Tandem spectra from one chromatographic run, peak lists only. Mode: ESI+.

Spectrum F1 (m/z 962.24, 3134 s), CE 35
m/z,intensité
436.0261,370
605.5577,422
689.0993,249
785.1226,824
824.3165,328
869.6389,628
892.2795,999
900.0834,537
905.4105,366
917.3956,261
925.9305,836
930.6330,331
939.6855,261
948.4476,249

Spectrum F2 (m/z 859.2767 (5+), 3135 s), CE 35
m/z,intensité
843.4953,157
895.3342,137
914.6286,388
915.3935,230
937.9465,122
938.5814,462
963.3210,148
976.1487,140
1367.6272,123
1941.3304,228
1955.9246,470
1963.7249,999
1984.1010,257
1994.3075,195

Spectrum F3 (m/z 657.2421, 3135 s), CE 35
m/z,intensité
323.1639,17
355.1072,157
356.2252,121
381.2954,25
489.8082,17
492.0618,111
493.2919,179
520.1624,999
521.2444,997
522.9856,19
561.9299,39
624.3472,15
625.9128,23
640.2523,93

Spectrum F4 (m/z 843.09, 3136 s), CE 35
m/z,intensité
382.9106,404
523.8755,156
561.7372,148
617.4404,223
644.5761,137
664.1382,377
716.8984,254
766.0649,431
798.5507,230
807.3864,539
821.3784,458
824.5337,999
825.2283,563
826.3891,406

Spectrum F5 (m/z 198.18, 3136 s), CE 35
m/z,intensité
71.8945,215
82.8681,887
95.0319,214
96.9121,999
100.0350,400
107.0120,368
110.8689,482
114.0630,486
120.9763,733
151.8557,330
155.9947,247
163.1025,309
180.0646,389
180.9054,496

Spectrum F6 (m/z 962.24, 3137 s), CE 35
m/z,intensité
615.8047,224
728.3828,75
742.7513,117
747.4597,115
786.1939,117
797.2702,527
861.7845,227
881.2881,999
884.1093,153
918.5606,84
925.7415,101
930.3898,242
932.1760,195
947.6055,99

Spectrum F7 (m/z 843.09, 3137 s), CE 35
m/z,intensité
349.0616,306
363.8911,324
508.5268,373
529.3318,213
545.5611,195
573.6534,276
577.1766,193
580.0093,417
687.8525,333
713.0623,505
729.4335,371
776.5112,604
781.1341,352
799.7838,999

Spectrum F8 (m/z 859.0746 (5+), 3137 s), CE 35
m/z,intensité
822.8413,181
895.2380,160
914.3740,623
915.0228,183
932.2609,166
938.1682,999
938.9785,210
975.8290,254
1945.3497,369
1957.7408,289
1965.7917,187
1976.2965,218
1980.0364,783
1989.0516,297

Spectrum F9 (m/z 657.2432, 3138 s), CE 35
m/z,intensité
323.1712,28
355.1758,188
356.2151,102
380.4250,42
381.2627,37
492.1816,97
493.3255,184
503.4722,30
520.2493,880
521.2814,999
522.6755,20
622.3909,23
639.4965,21
640.4861,96

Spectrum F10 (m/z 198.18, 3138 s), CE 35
m/z,intensité
67.0661,362
82.8927,999
94.9110,381
96.9357,976
99.9419,334
107.0205,988
110.9780,322
114.1118,532
121.0458,720
135.1361,302
156.0433,858
163.1699,475
179.9586,840
180.7931,582

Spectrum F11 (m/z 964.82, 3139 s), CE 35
m/z,intensité
512.5300,235
625.1671,463
631.5557,229
683.4903,999
684.3450,480
741.3137,411
767.2326,567
780.4503,504
818.5569,307
832.1258,592
836.8671,440
932.7648,557
935.4876,569
946.3671,292

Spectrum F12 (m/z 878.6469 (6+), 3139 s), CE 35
m/z,intensité
718.3160,200
846.1830,359
897.9850,158
919.7398,190
934.2678,758
934.9477,170
958.9676,999
959.8531,188
1005.2453,227
1022.4587,178
1026.5337,724
1028.2843,175
1054.8442,182
1986.8585,310

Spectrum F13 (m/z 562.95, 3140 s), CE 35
m/z,intensité
308.9678,193
354.7245,219
385.4697,203
415.4577,180
417.7633,172
466.1094,252
489.0406,196
500.4963,238
509.5995,179
516.7470,446
529.5502,243
543.4737,319
544.3385,999
545.2654,250

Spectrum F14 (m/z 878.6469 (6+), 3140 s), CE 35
m/z,intensité
767.8579,178
846.4752,171
919.9647,161
927.8137,154
933.9337,484
934.7073,210
958.9956,780
1001.7894,165
1026.4446,356
1916.1101,163
1921.0609,772
1933.8015,157
1965.6073,679
1971.4158,999

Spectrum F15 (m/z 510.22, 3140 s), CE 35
m/z,intensité
287.1583,35
407.1362,11
464.7413,18
474.0649,11
478.0981,22
492.3403,999
493.3083,12

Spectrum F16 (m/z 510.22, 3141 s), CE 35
m/z,intensité
325.3092,12
329.2726,20
398.3427,12
430.2712,12
446.4755,18
449.9365,10
465.4714,20
477.5646,18
480.5377,13
492.2793,999
497.5592,16

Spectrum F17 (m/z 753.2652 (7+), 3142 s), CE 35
m/z,intensité
699.0358,105
736.2953,81
767.6553,282
800.4897,186
894.0157,147
896.0766,75
934.2485,216
1917.9640,272
1946.4929,999
1951.4690,114
1957.2748,83
1967.5482,550
1994.0294,86
1997.6210,248

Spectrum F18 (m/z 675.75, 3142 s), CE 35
m/z,intensité
335.0593,276
446.2953,195
450.3741,262
526.3087,591
530.0408,441
577.2711,395
625.1393,504
631.9518,621
639.1785,235
639.8946,299
643.6542,973
657.0704,999
659.7698,205
661.2082,302

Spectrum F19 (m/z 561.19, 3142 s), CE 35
m/z,intensité
432.1392,283
468.7861,256
484.0347,355
493.4503,412
514.5612,248
515.1688,210
517.2524,335
530.8041,402
541.7776,238
543.2068,999
545.8764,220
546.8262,444
551.2582,347
552.0411,330

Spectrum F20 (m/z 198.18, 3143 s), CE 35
m/z,intensité
68.9124,410
80.9660,288
82.9310,567
92.9136,269
95.0242,440
100.0264,260
107.0205,286
110.9845,300
114.0243,701
121.0060,488
124.9956,374
156.8095,950
163.0836,308
180.0769,999

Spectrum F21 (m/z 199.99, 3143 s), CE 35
m/z,intensité
83.9970,11
96.9938,19
122.1128,35
126.1156,25
158.8201,999
168.0328,15
172.0155,17
176.8120,16
179.1598,20
182.0090,88
183.0977,13
191.0714,15

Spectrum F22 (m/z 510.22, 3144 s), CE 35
m/z,intensité
287.2311,15
329.2796,15
403.4429,10
435.5036,12
466.3480,18
474.3768,14
478.1896,17
491.7916,38
492.4189,999

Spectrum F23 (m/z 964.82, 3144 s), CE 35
m/z,intensité
367.2296,175
545.1660,171
592.9420,182
618.4562,436
633.1133,104
722.4978,101
741.6188,227
803.4464,117
843.4150,233
898.9370,257
900.4818,390
920.1955,155
932.0933,999
936.6522,516

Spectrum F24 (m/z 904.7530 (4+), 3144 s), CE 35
m/z,intensité
741.0228,426
833.6276,341
890.7449,496
926.4727,333
967.6362,420
1032.9988,698
1059.1420,625
1068.5469,483
1124.6960,374
1919.5597,439
1931.7823,679
1937.8113,705
1959.5901,999
1979.1971,322

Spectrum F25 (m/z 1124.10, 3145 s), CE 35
m/z,intensité
729.5393,358
759.5858,183
813.9343,183
861.6283,247
925.3990,454
991.9490,359
1046.9470,68
1062.5414,999
1080.3862,531

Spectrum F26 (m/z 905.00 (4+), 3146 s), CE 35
m/z,intensité
833.5953,443
891.3524,328
926.2465,381
967.7800,654
1032.8381,999
1033.8289,396
1058.3530,585
1068.3601,745
1069.3732,440
1124.6772,344
1125.4387,521
1240.4353,339
1956.2533,352
1992.7122,485

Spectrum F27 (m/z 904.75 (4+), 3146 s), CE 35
m/z,intensité
740.7835,214
843.9855,226
872.1334,222
890.8603,239
926.8946,287
967.5727,861
1004.4025,341
1032.9192,999
1068.3118,272
1069.1144,339
1124.8826,790
1367.5973,356
1893.6071,212
1993.4558,423

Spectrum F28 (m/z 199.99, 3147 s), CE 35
m/z,intensité
107.0262,24
114.9281,30
126.0689,20
138.9499,11
142.8845,26
156.0367,23
158.8096,999
164.0607,15
172.0842,23
179.2180,27
182.0982,192
183.0632,16

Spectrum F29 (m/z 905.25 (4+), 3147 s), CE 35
m/z,intensité
819.7870,321
872.1556,397
890.8588,387
926.4214,380
967.6287,757
1004.1548,324
1032.9590,519
1033.8087,557
1068.8219,440
1124.8599,670
1125.6200,353
1929.8499,315
1961.5178,320
1997.2635,999

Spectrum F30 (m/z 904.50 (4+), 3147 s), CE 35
m/z,intensité
444.3149,248
776.3521,225
819.6265,191
871.8100,244
917.9830,184
926.5527,334
967.6274,613
1004.3704,187
1033.0271,855
1058.6431,211
1068.5509,492
1124.7582,999
1882.0148,242
1982.3143,497

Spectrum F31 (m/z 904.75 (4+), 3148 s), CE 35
m/z,intensité
890.8884,466
967.7280,999
968.7500,404
1032.9846,750
1058.4006,420
1068.1694,658
1068.9940,541
1124.6274,846
1125.3135,455
1220.4619,475
1239.8906,572
1966.1272,502
1974.1986,475
1998.9313,386

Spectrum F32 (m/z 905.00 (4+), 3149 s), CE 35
m/z,intensité
926.4573,140
967.5779,370
976.0227,149
1033.0734,140
1058.4253,173
1068.5125,159
1081.8340,151
1124.7588,386
1905.5502,294
1912.8116,143
1963.2689,163
1978.1693,961
1980.1422,702
1995.5750,999

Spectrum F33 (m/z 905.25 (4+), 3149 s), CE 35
m/z,intensité
484.7018,267
820.9714,434
833.1751,325
926.4006,399
967.7792,616
968.7621,359
996.4664,408
1004.5280,420
1032.6189,419
1033.3523,771
1058.6248,381
1068.5872,519
1069.4019,290
1125.0249,999

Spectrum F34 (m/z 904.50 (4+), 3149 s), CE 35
m/z,intensité
833.6028,199
855.0491,260
876.6911,190
890.9788,270
926.2999,245
967.7305,537
1032.7065,715
1033.3794,326
1058.2246,263
1068.4795,498
1124.1904,198
1124.8022,444
1367.7969,205
1954.0153,999

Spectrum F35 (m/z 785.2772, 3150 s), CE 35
m/z,intensité
387.1883,31
460.1949,86
478.3768,999
602.1663,56
652.5370,30
672.4007,36
729.8807,67
736.6603,36
740.3349,35
762.0654,65
766.9357,97
767.7081,65
769.8092,55
770.5068,39

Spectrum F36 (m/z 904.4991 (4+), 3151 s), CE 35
m/z,intensité
890.8676,484
926.1857,320
952.8240,301
967.5706,699
1033.0029,931
1058.2932,363
1068.4135,541
1124.4988,513
1125.2086,366
1367.8073,306
1936.0974,716
1951.8358,374
1976.7068,602
1986.7737,999

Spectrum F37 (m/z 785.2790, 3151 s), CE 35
m/z,intensité
450.4890,50
460.3863,49
478.3505,999
537.6752,18
644.5447,16
662.7725,42
691.9788,15
722.7734,37
731.8560,42
757.3422,33
758.3344,24
762.0941,20
767.2909,42
774.4740,31

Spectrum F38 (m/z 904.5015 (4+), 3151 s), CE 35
m/z,intensité
890.7747,330
926.3220,397
967.6882,618
968.6665,409
1032.9491,999
1033.8622,365
1058.2896,342
1068.4282,735
1069.3162,346
1124.5111,415
1125.2395,329
1990.0754,874
1994.4142,592
1999.1888,423

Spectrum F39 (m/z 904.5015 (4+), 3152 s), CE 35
m/z,intensité
741.0195,315
872.5557,240
890.8090,278
967.6645,601
968.6956,259
996.3978,234
1004.5687,396
1033.0031,719
1033.8286,297
1058.5570,247
1068.4763,548
1125.1107,999
1975.4518,271
1977.2771,428

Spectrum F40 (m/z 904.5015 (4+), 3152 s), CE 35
m/z,intensité
776.5381,276
820.7017,346
890.7765,592
926.3040,439
967.6780,889
968.6990,428
1004.1301,418
1032.8311,958
1033.5223,409
1058.2666,408
1068.4313,999
1124.8425,912
1220.6455,305
1367.5306,415

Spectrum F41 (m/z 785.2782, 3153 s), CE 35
m/z,intensité
341.2856,13
450.2921,18
460.3850,47
478.3063,999
479.2268,12
587.2739,32
674.8483,26
735.9903,17
739.0207,17
742.2597,21
749.2216,21
766.6533,37
767.8251,106
774.2934,31

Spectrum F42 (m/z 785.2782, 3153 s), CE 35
m/z,intensité
461.0612,79
478.3351,269
479.3329,999
500.1550,31
558.3261,52
610.3332,31
684.5054,30
699.4114,119
725.5198,27
732.1100,32
751.0833,42
757.3139,73
761.3474,55
768.3304,75

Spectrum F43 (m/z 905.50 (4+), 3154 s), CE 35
m/z,intensité
821.2813,471
872.3212,602
926.5165,502
967.6656,999
968.6655,471
996.3493,418
1004.5751,603
1032.9658,861
1033.9869,554
1058.6184,720
1068.4309,715
1069.5608,515
1125.2628,959
1990.3914,650

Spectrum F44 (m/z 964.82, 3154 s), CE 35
m/z,intensité
625.2593,198
775.6909,194
787.8431,570
843.6637,147
848.4103,209
868.4464,244
871.2734,547
875.2712,402
890.5561,999
905.1074,133
939.1445,194
941.8217,178
945.7282,294
946.5144,244

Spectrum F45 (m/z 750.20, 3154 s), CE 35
m/z,intensité
586.0109,477
592.0274,175
621.2548,999
631.6402,240
650.3656,107
655.2917,121
678.2142,197
698.8942,320
701.9359,574
712.0441,115
714.2385,207
723.6147,90
732.2444,891
735.4953,101

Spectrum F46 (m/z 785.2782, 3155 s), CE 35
m/z,intensité
459.0999,47
461.4136,96
478.2169,380
479.4071,999
614.4151,42
649.5486,41
716.8622,71
736.5800,51
750.2030,131
754.2887,65
759.8464,149
767.3243,149
768.2081,58
777.6523,57

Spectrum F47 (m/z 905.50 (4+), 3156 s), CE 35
m/z,intensité
820.9818,75
833.6416,68
872.1087,78
926.7634,64
967.7288,152
968.7922,63
1004.3882,69
1033.2163,204
1058.4476,82
1068.5389,121
1069.4170,64
1124.8052,162
1125.6396,58
1999.5179,999

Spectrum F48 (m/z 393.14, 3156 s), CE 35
m/z,intensité
124.1220,76
168.0348,155
221.8849,119
235.1963,153
308.0963,729
349.0146,120
351.3859,256
358.0023,334
375.0537,999
376.0656,115
376.6669,243

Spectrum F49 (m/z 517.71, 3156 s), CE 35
m/z,intensité
269.1847,115
308.0814,225
369.3322,153
389.2424,147
431.0630,157
442.2103,235
445.0983,127
450.8641,128
485.9355,284
487.9411,138
499.2812,439
500.2764,310
501.5030,999
508.8563,315

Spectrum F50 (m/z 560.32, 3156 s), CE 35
m/z,intensité
273.2243,311
399.3080,349
514.7648,290
523.3091,706
538.7178,999
546.2394,92

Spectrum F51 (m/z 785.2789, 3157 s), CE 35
m/z,intensité
432.3414,29
436.7093,29
461.5192,125
478.3328,391
479.3516,999
565.5309,55
628.4662,71
633.4462,47
694.5916,30
710.4667,136
715.4522,70
755.1683,62
763.5789,27
768.3637,78

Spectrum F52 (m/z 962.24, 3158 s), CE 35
m/z,intensité
503.9404,214
626.6430,134
642.7589,76
713.0339,76
782.9355,261
934.5113,385
935.8616,999

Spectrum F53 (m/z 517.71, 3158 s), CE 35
m/z,intensité
198.0868,386
342.1474,376
379.3043,547
380.4546,485
389.0193,338
389.9445,333
404.1971,348
442.2502,419
444.1555,689
452.8991,387
473.2000,999
499.2724,354
500.3715,421
508.8514,392

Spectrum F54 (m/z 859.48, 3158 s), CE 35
m/z,intensité
632.1765,726
710.3484,579
735.5995,426
741.0793,591
741.8444,670
774.0680,343
776.9958,416
796.3891,426
807.1919,432
814.2559,739
819.6719,739
821.8112,439
833.4852,731
841.7226,999

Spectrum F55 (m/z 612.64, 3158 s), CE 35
m/z,intensité
222.0655,195
273.8514,197
435.0948,270
476.1374,152
546.5526,250
547.1827,166
548.0333,339
561.1967,179
565.7993,232
574.4853,253
576.5307,721
594.3886,999
595.4742,606
603.1719,421

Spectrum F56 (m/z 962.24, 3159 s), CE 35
m/z,intensité
693.3797,120
758.3285,999
777.5767,94
802.3842,69
868.5647,501
914.1443,70
944.4255,370
945.4026,511

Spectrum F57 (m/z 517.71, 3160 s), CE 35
m/z,intensité
269.2203,642
304.1981,316
336.1870,195
367.2082,330
376.4042,310
391.8606,272
400.2609,207
436.0129,429
442.2065,849
459.2386,658
466.3851,377
499.3002,484
500.3778,265
501.3820,999

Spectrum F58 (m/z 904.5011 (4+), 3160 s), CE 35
m/z,intensité
821.2192,394
872.5038,389
926.6883,390
967.9128,460
1033.0582,511
1033.9462,395
1058.7498,383
1068.8768,437
1124.9827,478
1819.1676,555
1896.8981,831
1959.9603,667
1967.4857,842
1981.5989,999

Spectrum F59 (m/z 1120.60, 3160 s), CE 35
m/z,intensité
634.1130,158
772.5562,344
844.1381,280
890.5708,311
1029.3766,999
1034.1921,158
1061.0254,181
1064.2102,415
1067.1478,191

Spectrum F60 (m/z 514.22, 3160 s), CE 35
m/z,intensité
361.3299,29
375.3066,999
377.1806,24
464.2650,16
472.5134,10
480.7266,11
482.3681,120
491.7798,10
496.3087,51
505.7682,14

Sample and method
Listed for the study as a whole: food metagenome, blank sample
Acquired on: LTQ-FT (Thermo Fisher Scientific)
Run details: organism: food metagenome; food: Pork sausage Vienna
Study: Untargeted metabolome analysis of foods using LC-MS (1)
